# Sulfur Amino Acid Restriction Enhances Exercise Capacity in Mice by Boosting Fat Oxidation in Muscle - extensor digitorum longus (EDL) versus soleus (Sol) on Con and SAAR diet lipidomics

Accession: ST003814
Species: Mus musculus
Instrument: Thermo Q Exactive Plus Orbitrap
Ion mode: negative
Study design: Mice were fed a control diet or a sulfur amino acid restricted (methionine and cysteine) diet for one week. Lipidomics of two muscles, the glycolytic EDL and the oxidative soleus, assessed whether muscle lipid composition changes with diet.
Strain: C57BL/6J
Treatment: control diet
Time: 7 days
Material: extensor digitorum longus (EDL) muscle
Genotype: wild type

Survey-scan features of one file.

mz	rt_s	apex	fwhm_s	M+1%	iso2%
888.444	854	1.7e5	6	-	-
843.382	854	1.5e5	10	-	-
607.566	854	1.5e5	19	-	-
778.596	854	1.5e5	7	-	-
680.629	854	1.4e5	19	-	-
859.588	855	1.3e6	19	50	18
870.526	855	1.2e6	10	60	18
687.544	855	8.9e5	12	40	13
577.448	855	5.7e5	10	46	-
615.440	855	4.9e5	25	44	-
851.522	855	3.1e5	8	53	-
620.525	855	2.9e5	11	-	-
561.416	855	2.8e5	8	56	-
729.617	855	2.8e5	22	44	-
787.658	855	2.8e5	15	-	-
407.389	855	2.7e5	15	-	-
757.612	855	2.3e5	15	-	-
840.621	855	2.0e5	12	-	-
397.368	855	1.7e5	21	-	-
625.426	855	1.6e5	11	-	-
481.462	855	1.5e5	18	-	-
776.623	855	1.5e5	12	74	-
824.537	855	1.4e5	8	-	-
354.346	855	1.4e5	10	-	-
593.442	857	1.0e6	10	43	-
804.293	857	1.0e6	10	36	-
813.595	857	6.9e5	28	-	-
725.670	857	4.1e5	28	19	-
695.632	857	3.3e5	26	-	-
339.527	857	2.6e5	7	-	-
559.437	857	2.6e5	14	-	-
735.651	857	2.5e5	24	45	-
765.194	857	2.3e5	10	49	-
247.170	857	1.8e5	6	-	-
824.625	857	1.7e5	22	-	-
213.149	857	1.7e5	6	-	-
353.270	857	1.6e5	10	-	-
721.644	857	1.5e5	15	-	-
800.581	858	1.4e6	10	42	-
533.421	858	1.1e6	10	40	-
672.497	858	1.0e6	12	45	11
661.614	858	9.2e5	14	45	-
915.598	858	7.1e5	8	-	-
589.557	858	2.9e5	15	50	-
920.557	858	2.2e5	11	56	-
846.525	858	2.1e5	17	-	-
339.123	858	1.7e5	7	-	-
969.609	858	1.5e5	6	-	-
590.286	860	1.3e6	10	32	-
758.512	860	6.4e5	14	53	-
563.541	860	2.5e5	17	58	-
763.849	860	2.3e5	14	-	-
857.591	860	2.1e5	8	-	-
607.603	860	2.0e5	11	-	-
291.160	860	1.8e5	8	-	-
567.499	861	1.6e5	12	-	-
817.634	861	1.4e5	14	-	-
815.625	862	2.0e5	11	-	-
819.323	864	9.0e5	8	47	-
587.384	864	7.5e5	7	36	-
639.482	864	2.2e5	8	-	-
630.462	864	2.0e5	18	-	-
804.578	865	1.2e6	12	62	-
817.847	865	1.2e6	10	53	-
635.599	865	5.9e5	8	49	-
802.594	865	4.7e5	14	-	-
365.342	865	3.9e5	11	-	-
734.513	865	3.1e5	10	-	-
563.468	865	3.0e5	10	54	-
792.631	865	2.6e5	11	52	-
904.606	865	1.9e5	10	-	-
725.639	865	1.5e5	11	-	-
792.545	866	1.1e6	11	21	-
874.594	866	1.0e6	10	54	-
821.564	866	5.9e5	14	70	25
680.317	866	3.7e5	10	33	-
697.172	866	3.0e5	7	-	-
719.654	866	2.8e5	18	53	-
395.244	866	2.7e5	8	-	-
749.669	866	2.7e5	10	-	-
775.617	866	2.2e5	17	-	-
826.538	866	1.9e5	6	-	-
517.051	866	1.6e5	6	-	-
707.656	866	1.5e5	15	-	-
553.403	866	1.4e5	14	-	-
786.611	868	9.4e5	8	55	-
550.390	868	6.5e5	8	38	-
819.358	868	6.5e5	10	48	-
826.591	868	6.2e5	17	43	-
786.281	868	1.8e5	7	-	-
635.561	868	1.5e5	11	-	-
254.986	868	1.4e5	8	-	-
381.229	869	5.7e5	11	-	-
273.134	869	5.0e5	11	-	-
302.987	869	1.9e5	11	-	-
675.629	869	1.4e5	29	-	-
876.607	871	5.1e5	17	55	-
881.608	871	4.6e5	12	37	-
691.663	871	3.8e5	14	56	-
223.028	871	3.4e5	11	-	-
537.325	871	1.7e5	10	-	-
747.180	872	1.3e6	12	51	15
747.142	872	8.6e5	11	47	-
473.282	872	6.5e5	15	28	-
449.254	872	5.9e5	15	29	-
441.250	872	2.7e5	11	-	-
249.149	872	1.8e5	24	-	-
411.411	872	1.6e5	12	-	-
337.311	872	1.6e5	14	-	-
718.934	873	1.4e6	12	-	-
745.847	873	1.3e6	11	-	-
726.638	873	8.6e5	14	-	-
728.522	873	8.1e5	10	48	-
717.682	873	7.3e5	12	-	-
746.879	873	6.0e5	11	-	-
809.511	873	5.8e5	10	50	-
220.147	873	5.8e5	15	-	-
503.264	873	5.3e5	8	15	-
227.201	873	4.4e5	12	-	-
309.174	873	4.2e5	10	23	-
615.441	873	4.2e5	7	40	-
269.248	873	3.7e5	10	-	-
279.163	873	3.5e5	10	-	-
353.200	873	3.4e5	10	-	-
638.287	873	3.3e5	6	-	-
236.105	873	2.9e5	30	-	-
303.233	873	2.4e5	40	-	-
789.615	873	2.3e5	10	-	-
481.426	873	2.2e5	6	-	-
479.446	873	2.2e5	17	34	-
749.615	873	2.1e5	7	-	-
271.228	873	1.8e5	7	-	-
914.530	875	1.2e6	8	52	-
852.610	875	1.2e6	12	43	-
704.299	875	1.2e6	11	26	-
942.566	875	6.8e5	8	60	-
423.027	875	6.7e5	11	10	-
605.587	875	6.2e5	10	33	-
718.572	875	5.6e5	12	117	-
629.459	875	5.1e5	21	-	-
718.613	875	3.6e5	21	-	-
658.294	875	2.9e5	11	-	-
918.625	875	2.5e5	15	-	-
975.493	875	2.5e5	11	-	-
719.947	875	2.5e5	11	-	-
578.268	875	2.3e5	11	-	-
755.473	875	2.2e5	11	-	-
603.440	875	2.1e5	8	-	-
215.092	875	2.0e5	8	-	-
515.388	875	2.0e5	7	-	-
679.981	875	1.7e5	11	-	-
611.409	875	1.5e5	8	-	-
806.593	876	9.9e5	8	53	-
411.384	876	5.6e5	15	-	-
856.607	876	5.3e5	10	59	-
718.716	876	3.9e5	11	-	-
780.333	876	3.3e5	10	-	-
598.273	876	3.2e5	10	31	-
288.031	876	3.2e5	46	-	-
862.595	876	2.7e5	19	60	-
804.516	876	2.5e5	7	-	-
213.149	876	2.0e5	19	-	-
547.474	876	1.8e5	7	-	-
591.463	876	1.7e5	7	-	-
698.307	876	1.4e5	7	-	-
599.501	878	1.2e6	7	46	-
625.427	878	1.7e5	12	-	-
301.217	878	1.7e5	7	-	-
495.479	878	1.5e5	7	-	-
802.538	879	1.3e6	11	54	-
974.609	879	1.2e6	14	58	18
870.563	879	3.8e5	7	-	-
878.591	880	7.8e5	12	64	-
773.229	880	4.3e5	10	55	-
855.540	880	2.9e5	33	-	-
896.583	880	2.0e5	11	-	-
897.625	880	2.0e5	7	-	-
412.387	880	1.6e5	14	-	-
817.555	880	1.4e5	11	-	-
550.390	882	8.5e5	10	39	-
536.504	882	6.6e5	12	43	-
686.514	882	2.7e5	11	-	-
650.497	882	1.9e5	7	-	-
787.551	882	1.5e5	6	-	-
780.544	882	1.5e5	8	-	-
820.562	883	5.0e5	19	-	-
561.326	883	4.7e5	11	38	-
721.671	883	4.6e5	10	56	-
649.614	883	2.6e5	18	50	-
454.369	883	2.1e5	7	-	-
449.436	884	5.9e5	12	35	-
561.452	884	5.5e5	10	35	-
831.593	884	2.7e5	12	-	-
486.055	884	2.6e5	8	-	-
488.052	884	2.4e5	8	-	-
735.687	884	2.1e5	12	75	-
757.541	884	1.9e5	6	-	-
628.552	884	1.6e5	10	-	-
529.390	884	1.5e5	8	-	-
763.680	884	1.4e5	8	-	-
